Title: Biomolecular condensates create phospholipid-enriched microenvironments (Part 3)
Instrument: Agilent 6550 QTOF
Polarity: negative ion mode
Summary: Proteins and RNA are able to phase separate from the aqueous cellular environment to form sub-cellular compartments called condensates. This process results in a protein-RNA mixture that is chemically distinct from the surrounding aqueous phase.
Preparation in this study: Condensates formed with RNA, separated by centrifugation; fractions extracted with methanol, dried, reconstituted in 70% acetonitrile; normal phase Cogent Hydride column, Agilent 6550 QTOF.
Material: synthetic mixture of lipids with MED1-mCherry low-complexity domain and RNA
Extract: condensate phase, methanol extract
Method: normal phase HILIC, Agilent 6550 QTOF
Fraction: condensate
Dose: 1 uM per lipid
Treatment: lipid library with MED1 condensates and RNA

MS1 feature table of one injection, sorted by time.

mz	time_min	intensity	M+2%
222.950	2.02	2.2e4	-
328.169	2.03	3.3e4	-
346.159	2.05	2.7e4	-
194.906	2.05	2.7e4	-
433.218	2.05	2.1e4	-
340.003	2.05	2.0e4	-
311.912	2.06	3.9e4	-
329.922	2.06	3.3e4	-
276.932	2.10	3.1e4	-
280.151	2.10	3.1e4	-
228.161	2.10	2.8e4	-
252.942	2.11	3.2e4	-
289.268	2.11	2.2e4	-
281.037	2.15	2.7e4	-
144.992	2.15	2.3e4	-
343.006	2.15	2.1e4	-
228.062	2.18	2.6e4	-
341.270	2.18	2.4e4	-
390.187	2.18	2.4e4	-
277.060	2.18	2.2e4	-
807.540	2.18	1.9e4	-
140.977	2.25	3.5e4	-
742.538	2.25	1.9e4	-
389.193	2.25	1.8e4	-
96.923	2.26	1.9e4	-
87.973	2.28	2.6e4	-
195.978	2.28	2.0e4	-
539.042	2.30	4.4e4	-
170.993	2.30	3.0e4	-
138.925	2.30	2.0e4	-
144.992	2.30	1.7e4	-
142.974	2.31	3.6e4	-
406.309	2.31	2.8e4	-
541.038	2.33	2.6e4	-
789.257	2.36	2.1e4	-
714.507	2.36	2.0e4	-
369.008	2.38	1.9e4	-
411.036	2.40	2.3e4	-
261.135	2.40	2.2e4	-
89.970	2.40	1.5e4	-
212.034	2.41	4.1e4	-
256.061	2.41	2.2e4	-
351.046	2.43	2.2e4	-
222.955	2.43	1.8e4	-
433.219	2.43	1.6e4	-
214.049	2.44	2.9e4	-
207.062	2.44	2.3e4	-
525.199	2.46	2.4e4	-
242.072	2.46	1.7e4	-
241.575	2.48	2.9e4	-
204.996	2.48	1.7e4	-
386.018	2.49	2.9e4	-
470.139	2.49	1.8e4	-
413.979	2.51	2.5e4	-
70.946	2.51	2.1e4	-
72.944	2.51	1.5e4	-
371.165	2.51	1.1e4	-
210.044	2.54	3.1e4	-
242.037	2.54	1.9e4	-
307.032	2.54	1.7e4	-
230.043	2.54	1.7e4	-
559.117	2.54	1.6e4	-
182.015	2.54	1.2e4	-
534.004	2.56	2.5e4	-
483.054	2.56	2.2e4	-
423.252	2.56	2.0e4	-
535.123	2.56	2.0e4	-
361.119	2.56	1.9e4	-
513.183	2.56	1.7e4	-
405.144	2.56	1.5e4	-
346.008	2.56	1.3e4	-
208.029	2.58	3.1e4	-
573.179	2.59	3.2e4	-
132.869	2.59	2.7e4	-
153.005	2.59	2.1e4	-
521.148	2.59	2.1e4	-
449.163	2.59	1.8e4	-
533.166	2.59	1.6e4	-
307.034	2.59	1.6e4	-
321.968	2.59	1.3e4	-
393.270	2.59	1.2e4	-
591.058	2.61	4.5e4	-
184.038	2.61	3.6e4	-
204.052	2.61	3.2e4	-
593.057	2.61	2.8e4	-
810.563	2.61	1.6e4	-
95.977	2.61	1.4e4	-
367.219	2.63	3.6e4	-
555.221	2.63	3.2e4	-
356.010	2.63	1.6e4	-
763.510	2.63	1.5e4	-
194.995	2.63	1.3e4	-
505.134	2.64	3.6e4	-
385.035	2.64	2.2e4	-
171.043	2.64	1.8e4	-
375.980	2.64	1.7e4	-
577.107	2.64	1.5e4	-
637.324	2.66	1.8e4	-
885.517	2.68	4.0e4	-
495.152	2.68	3.8e4	-
340.003	2.68	3.3e4	-
859.500	2.68	3.0e4	-
259.096	2.68	2.9e4	-
238.039	2.68	2.6e4	-
192.895	2.68	2.5e4	-
225.020	2.68	2.3e4	-
833.486	2.68	2.1e4	-
787.549	2.68	1.9e4	-
651.339	2.69	4.3e4	-
120.067	2.69	4.0e4	-
328.983	2.69	2.7e4	-
209.017	2.69	2.7e4	-
319.115	2.69	2.2e4	-
399.054	2.71	2.8e4	-
230.026	2.71	2.6e4	-
105.002	2.71	2.5e4	-
261.073	2.71	2.2e4	-
351.009	2.71	2.2e4	-
302.994	2.73	3.9e4	-
202.998	2.73	3.3e4	-
234.065	2.76	3.7e4	-
235.000	2.78	3.4e4	-
389.049	2.78	2.8e4	-
342.022	2.83	3.3e4	-
356.036	2.83	3.0e4	-
267.014	2.83	2.5e4	-
170.992	2.84	2.4e4	-
252.015	2.86	3.2e4	-
132.954	2.86	2.9e4	-
342.006	2.89	4.1e4	-
335.037	2.89	2.7e4	-
424.059	2.91	2.9e4	-
213.012	2.92	4.2e4	-
215.031	2.92	2.5e4	-
72.993	2.94	3.3e4	-
249.978	2.96	3.5e4	-
100.004	2.96	2.7e4	-
311.168	2.96	2.6e4	-
137.036	2.97	4.3e4	-
325.172	2.99	4.1e4	-
414.081	2.99	2.9e4	-
389.014	3.02	3.2e4	-
158.939	3.12	2.6e4	-
130.993	3.17	3.1e4	-
316.042	3.19	2.8e4	-
227.202	3.19	2.7e4	-
187.072	3.25	2.6e4	-
1006.597	3.29	2.6e4	-
168.988	3.31	4.1e4	-
118.993	3.35	3.4e4	-
332.676	3.37	3.8e4	-
253.038	3.39	2.8e4	-
164.987	3.42	4.0e4	-
215.060	3.44	3.8e4	-
980.582	3.44	2.8e4	-
335.043	3.50	3.8e4	-
232.980	3.60	3.9e4	-
102.020	3.75	3.3e4	-
72.993	3.75	2.8e4	-
289.502	3.93	2.9e4	-
197.021	3.93	2.7e4	-
72.993	3.98	2.8e4	-
130.945	3.98	2.7e4	-
340.002	4.00	2.7e4	-
146.041	4.21	2.8e4	-
170.082	4.21	2.7e4	-
130.947	4.38	2.7e4	-
389.014	4.74	2.7e4	-
187.073	4.86	3.5e4	-
194.991	4.91	2.9e4	-
138.971	5.01	4.3e4	-
188.982	5.01	3.8e4	-
138.984	5.04	3.9e4	-
72.993	5.04	2.7e4	-
167.002	5.22	3.5e4	-
72.993	5.29	2.5e4	-
1034.629	5.31	3.7e4	-
716.521	5.42	4.4e4	-
128.035	5.42	3.1e4	-
1008.611	5.44	3.1e4	-
341.109	5.46	2.7e4	-
241.217	5.54	2.5e4	-
290.100	5.60	3.7e4	-
170.991	5.62	3.0e4	-
100.934	5.72	2.6e4	-
114.934	5.80	3.2e4	-
241.217	5.92	2.7e4	-
170.082	6.05	4.6e4	-
256.236	6.10	3.0e4	-
393.010	6.12	2.6e4	-
94.981	6.12	2.5e4	-
336.049	6.33	3.1e4	-
393.011	6.40	2.4e4	-
100.934	6.71	2.8e4	-
649.118	7.16	3.8e4	-
73.040	7.16	2.8e4	-
117.030	7.18	4.1e4	-
607.143	7.18	2.4e4	-
393.012	7.44	2.6e4	-
215.067	7.51	2.7e4	-
127.077	7.52	4.0e4	-
551.066	7.62	4.3e4	-
146.010	7.66	4.2e4	-
920.230	7.66	2.4e4	-
352.051	7.67	4.2e4	-
143.073	7.69	3.5e4	-
161.045	7.71	4.5e4	-
289.277	7.74	3.8e4	-
370.060	7.74	3.6e4	-
447.036	7.74	2.5e4	-
189.040	7.85	2.8e4	-
188.019	7.87	3.9e4	-
627.137	7.89	4.3e4	-
344.998	7.89	3.3e4	-
174.938	7.90	4.1e4	-
941.209	7.90	3.3e4	-
356.009	7.99	2.4e4	-
252.015	8.02	4.4e4	-
174.953	8.02	3.4e4	-
473.031	8.04	2.0e4	-
177.041	8.05	2.4e4	-
227.140	8.07	4.5e4	-
130.051	8.09	3.5e4	-
156.030	8.10	2.7e4	-
393.013	8.12	1.9e4	-
314.066	8.17	3.0e4	-
44.997	8.17	2.7e4	-
649.114	8.19	2.3e4	-
191.056	8.19	2.1e4	-
163.025	8.22	3.1e4	-
89.024	8.22	2.3e4	-
72.993	8.22	2.0e4	-
235.993	8.23	3.8e4	-
314.969	8.23	2.8e4	-
71.014	8.23	1.7e4	-
170.991	8.25	2.3e4	-
309.001	8.25	1.7e4	-
225.011	8.28	2.1e4	-
182.989	8.28	1.8e4	-
357.021	8.28	1.4e4	-
136.993	8.30	3.0e4	-
267.014	8.30	1.7e4	-
273.086	8.32	4.6e4	-
60.993	8.32	2.5e4	-
419.032	8.32	1.8e4	-
374.016	8.32	1.6e4	-
294.890	8.33	3.9e4	-
209.016	8.33	3.5e4	-
312.900	8.33	3.2e4	-
195.906	8.33	2.5e4	-
336.898	8.33	2.1e4	-
287.953	8.33	1.9e4	-
165.022	8.33	1.9e4	-
208.935	8.33	1.7e4	-
434.860	8.33	1.4e4	-
435.082	8.33	1.4e4	-
220.940	8.33	1.4e4	-
403.016	8.33	1.4e4	-
344.039	8.35	4.3e4	-
311.902	8.35	4.1e4	-
141.017	8.35	3.4e4	-
483.136	8.35	2.7e4	-
204.016	8.35	2.4e4	-
217.046	8.35	2.2e4	-
1046.625	8.35	1.7e4	-
430.834	8.35	1.5e4	-
171.910	8.35	1.4e4	-
598.801	8.37	2.0e4	-
172.025	8.38	4.1e4	-
204.053	8.38	2.8e4	-
146.045	8.38	2.7e4	-
250.003	8.38	2.0e4	-
156.003	8.40	2.4e4	-
289.960	8.40	2.3e4	-
39.004	8.40	1.9e4	-
334.015	8.42	1.6e4	-
239.021	8.42	1.4e4	-
268.014	8.42	1.2e4	-
405.017	8.42	1.1e4	-
282.030	8.42	1.1e4	-
284.011	8.42	9.3e3	-
411.027	8.43	2.2e4	-
352.039	8.43	1.5e4	-
326.993	8.43	1.5e4	-
304.023	8.43	1.3e4	-
878.599	8.43	1.3e4	-
433.016	8.43	1.3e4	-
302.014	8.43	1.2e4	-
275.012	8.43	1.1e4	-
525.016	8.43	9.5e3	-
307.007	8.43	9.4e3	-
531.011	8.43	8.7e3	-
297.008	8.43	8.5e3	-
338.019	8.43	8.3e3	-
332.017	8.43	7.9e3	-
445.011	8.43	7.6e3	-
328.017	8.43	6.9e3	-
579.022	8.43	6.8e3	-
605.021	8.43	6.7e3	-
276.997	8.45	1.9e4	-
259.005	8.45	1.4e4	-
215.680	8.45	1.4e4	-
285.004	8.45	1.3e4	-
360.028	8.45	1.2e4	-
207.051	8.45	1.1e4	-
372.018	8.45	1.1e4	-
241.006	8.45	1.1e4	-
493.012	8.45	1.0e4	-
339.012	8.45	9.0e3	-
114.934	8.45	8.9e3	-
557.018	8.45	8.5e3	-
555.015	8.45	8.3e3	-
479.014	8.45	8.3e3	-
489.018	8.45	8.3e3	-
519.017	8.45	8.3e3	-
501.018	8.45	8.0e3	-
318.015	8.45	7.3e3	-
432.017	8.45	7.2e3	-
599.019	8.45	7.2e3	-
634.052	8.45	7.1e3	-
533.019	8.45	7.1e3	-
553.015	8.45	6.9e3	-
323.524	8.47	3.5e4	-
418.076	8.47	1.2e4	-
393.050	8.47	1.2e4	-
317.021	8.47	1.1e4	-
146.989	8.47	1.1e4	-
195.139	8.47	1.1e4	-
273.010	8.47	1.0e4	-
375.014	8.47	9.8e3	-
457.015	8.47	8.5e3	-
589.021	8.47	8.4e3	-
443.012	8.47	8.4e3	-
549.017	8.47	8.3e3	-
1044.463	8.47	8.3e3	-
471.012	8.47	8.2e3	-
416.020	8.47	8.1e3	-
425.014	8.47	8.1e3	-
453.010	8.47	7.9e3	-
463.018	8.47	7.9e3	-
447.017	8.47	7.5e3	-
529.017	8.47	7.4e3	-
569.019	8.47	7.3e3	-
575.015	8.47	7.2e3	-
631.023	8.47	6.6e3	-
324.023	8.48	2.7e4	-
118.993	8.48	2.4e4	-
966.487	8.48	1.5e4	-
191.002	8.48	1.4e4	-
431.013	8.48	1.3e4	-
359.011	8.48	1.2e4	-
305.008	8.48	9.5e3	-
539.019	8.48	8.8e3	-
429.015	8.48	8.0e3	-
350.013	8.48	8.0e3	-
204.991	8.48	7.6e3	-
312.015	8.48	7.3e3	-
521.016	8.48	7.3e3	-
565.023	8.48	7.0e3	-
559.016	8.48	6.7e3	-
613.025	8.48	6.7e3	-
266.930	8.50	2.6e4	-
226.993	8.50	1.9e4	-
294.991	8.50	1.3e4	-
274.019	8.50	1.2e4	-
491.008	8.50	1.0e4	-
435.008	8.50	1.0e4	-
647.040	8.50	9.7e3	-
509.008	8.50	9.6e3	-
351.010	8.50	9.3e3	-
1026.487	8.50	9.3e3	-
212.980	8.50	8.2e3	-
381.014	8.50	7.9e3	-
395.011	8.50	7.8e3	-
237.002	8.50	7.4e3	-
465.017	8.50	7.2e3	-
267.126	8.50	7.0e3	-
232.012	8.50	6.8e3	-
581.020	8.50	6.8e3	-
173.081	8.52	3.2e4	-
852.504	8.52	1.9e4	-
302.999	8.52	1.4e4	-
928.489	8.52	1.4e4	-
115.077	8.52	1.2e4	-
362.016	8.52	9.5e3	-
461.009	8.52	8.6e3	-
415.013	8.52	7.7e3	-
477.006	8.52	7.6e3	-
251.094	8.52	7.6e3	-
367.213	8.52	7.6e3	-
420.027	8.52	7.4e3	-
481.017	8.52	7.4e3	-
278.006	8.52	7.3e3	-
206.157	8.52	6.3e3	-
168.991	8.53	2.3e4	-
226.003	8.53	1.2e4	-
377.000	8.53	1.0e4	-
475.014	8.53	9.0e3	-
523.011	8.53	8.7e3	-
407.016	8.53	8.7e3	-
